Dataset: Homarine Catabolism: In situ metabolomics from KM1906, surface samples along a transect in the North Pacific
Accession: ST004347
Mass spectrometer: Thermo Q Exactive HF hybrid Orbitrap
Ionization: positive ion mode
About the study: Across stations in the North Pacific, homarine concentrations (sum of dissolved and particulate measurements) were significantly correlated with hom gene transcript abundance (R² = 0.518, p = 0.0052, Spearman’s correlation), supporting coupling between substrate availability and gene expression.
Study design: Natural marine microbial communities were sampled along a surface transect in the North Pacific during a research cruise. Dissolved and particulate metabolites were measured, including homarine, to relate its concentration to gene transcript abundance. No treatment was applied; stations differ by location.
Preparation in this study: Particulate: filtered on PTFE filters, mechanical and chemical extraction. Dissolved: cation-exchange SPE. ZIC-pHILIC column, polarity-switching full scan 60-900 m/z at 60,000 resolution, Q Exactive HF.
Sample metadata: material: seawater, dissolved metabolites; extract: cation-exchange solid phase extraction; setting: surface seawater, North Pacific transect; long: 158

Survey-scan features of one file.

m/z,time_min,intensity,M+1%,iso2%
477.105,12.46,3.4e4,-,-
505.092,12.46,2.8e4,-,-
747.268,12.46,2.1e4,-,-
459.094,12.46,2.1e4,-,-
499.076,12.46,2.0e4,-,-
563.091,12.46,1.8e4,-,-
432.100,12.46,1.7e4,-,-
369.135,12.46,1.7e4,-,-
417.126,12.47,5.4e4,-,-
545.110,12.47,5.3e4,-,-
60.058,12.47,4.0e4,-,-
374.195,12.47,4.0e4,-,-
462.124,12.47,3.7e4,-,-
374.137,12.47,2.3e4,-,-
109.076,12.47,2.1e4,-,-
212.165,12.47,1.7e4,-,-
588.234,12.49,5.3e4,-,-
726.347,12.49,4.3e4,-,-
227.568,12.49,1.9e4,-,-
105.034,12.49,1.7e4,-,-
393.120,12.50,1.2e5,-,-
433.134,12.50,1.9e4,-,-
89.042,12.52,2.5e4,-,-
112.095,12.52,2.0e4,-,-
379.150,12.54,9.4e4,-,-
537.145,12.54,2.8e4,-,-
133.134,12.54,2.3e4,-,-
238.107,12.54,1.9e4,-,-
392.116,12.55,2.0e4,-,-
97.065,12.55,1.7e4,-,-
543.162,12.57,5.9e4,-,-
200.968,12.57,1.8e4,-,-
515.163,12.58,3.4e4,-,-
340.348,12.58,2.2e4,-,-
166.050,12.58,1.9e4,-,-
77.039,12.60,2.9e4,-,-
346.066,12.61,2.4e4,-,-
444.962,12.61,2.0e4,-,-
224.014,12.63,5.7e4,-,-
204.979,12.63,3.1e4,-,-
329.979,12.63,3.0e4,-,-
242.025,12.63,2.9e4,-,-
368.048,12.63,1.9e4,-,-
311.056,12.64,8.3e4,-,-
264.007,12.64,7.1e4,-,-
176.067,12.64,5.9e4,-,-
260.055,12.64,4.0e4,-,-
227.081,12.64,3.5e4,-,-
248.029,12.64,3.1e4,-,-
208.049,12.64,2.9e4,-,-
571.151,12.64,1.9e4,-,-
222.980,12.64,1.8e4,-,-
220.043,12.64,1.7e4,-,-
228.997,12.66,9.9e4,-,-
243.059,12.66,9.3e4,-,-
265.041,12.66,6.9e4,-,-
333.038,12.66,5.9e4,-,-
226.047,12.68,5.5e4,-,-
202.032,12.68,5.0e4,-,-
355.021,12.68,2.7e4,-,-
182.997,12.68,2.0e4,-,-
549.170,12.68,1.9e4,-,-
272.987,12.69,2.2e4,-,-
76.076,12.71,2.1e4,-,-
383.010,12.71,1.9e4,-,-
175.026,12.72,2.9e4,-,-
361.028,12.72,2.8e4,-,-
328.945,12.74,2.1e4,-,-
238.976,12.75,1.2e5,-,-
293.031,12.75,4.2e4,-,-
172.024,12.75,3.7e4,-,-
252.004,12.75,1.7e4,-,-
258.021,12.77,4.8e4,-,-
190.057,12.77,4.4e4,-,-
294.013,12.77,2.7e4,-,-
197.008,12.77,2.7e4,-,-
258.009,12.77,1.7e4,-,-
277.053,12.77,1.7e4,-,-
127.025,12.79,1.2e5,-,-
250.050,12.79,7.6e4,-,-
215.988,12.79,3.0e4,-,-
236.039,12.79,2.7e4,-,-
170.012,12.79,1.9e4,-,-
256.975,12.79,1.7e4,-,-
153.077,12.79,1.7e4,-,-
273.986,12.80,3.1e4,-,-
272.031,12.82,4.5e4,-,-
278.969,12.82,3.8e4,-,-
77.039,12.82,3.3e4,-,-
315.013,12.82,2.1e4,-,-
280.003,12.82,2.0e4,-,-
174.034,12.82,1.9e4,-,-
340.348,12.82,1.8e4,-,-
194.006,12.82,1.8e4,-,-
274.894,12.83,3.4e4,-,-
232.968,12.83,2.5e4,-,-
212.055,12.83,2.2e4,-,-
344.941,12.83,2.0e4,-,-
105.034,12.83,1.8e4,-,-
318.898,12.85,1.9e4,-,-
